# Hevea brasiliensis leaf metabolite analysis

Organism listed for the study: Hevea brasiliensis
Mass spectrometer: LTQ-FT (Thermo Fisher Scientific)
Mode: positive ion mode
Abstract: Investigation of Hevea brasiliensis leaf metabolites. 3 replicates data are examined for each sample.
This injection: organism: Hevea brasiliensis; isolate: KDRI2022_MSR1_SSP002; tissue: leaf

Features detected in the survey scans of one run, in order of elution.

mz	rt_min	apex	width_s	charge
208.039	34.56	5.0e3	7	-
821.894	34.56	4.0e3	17	-
612.291	34.56	3.9e3	43	-
399.199	34.59	6.0e3	7	-
309.004	34.59	5.7e3	17	-
609.232	34.59	3.3e3	13	-
625.226	34.62	8.9e3	23	-
551.304	34.62	8.4e3	13	-
665.283	34.62	7.0e3	7	-
380.042	34.62	3.4e3	13	-
631.263	34.62	2.9e3	9	-
495.184	34.65	2.1e4	9	-
473.202	34.65	1.1e4	6	-
470.357	34.65	8.6e3	25	-
490.228	34.65	7.5e3	7	-
208.039	34.65	6.4e3	20	-
562.844	34.65	2.8e3	46	-
553.930	34.71	4.1e3	21	-
615.169	34.75	1.4e4	10	-
607.216	34.81	1.0e4	8	-
304.634	34.85	8.6e3	10	-
821.300	34.85	4.4e3	37	-
821.863	34.85	3.1e3	33	-
610.275	34.88	1.9e4	407	-
405.208	34.88	8.1e3	65	-
266.233	34.88	6.8e3	14	-
272.191	34.88	5.8e3	49	-
249.202	34.88	4.5e3	80	-
1118.641	34.88	3.8e3	23	-
810.842	34.88	2.8e3	14	-
577.205	34.92	1.4e4	10	-
405.196	34.95	7.5e3	56	-
531.148	34.95	5.6e3	14	-
405.447	34.95	5.5e3	67	-
748.250	34.95	4.9e3	12	-
203.096	34.95	3.6e3	47	-
811.403	34.98	1.8e4	73	-
812.421	34.98	9.1e3	14	-
748.227	34.98	7.8e3	10	-
305.143	35.01	5.1e3	22	-
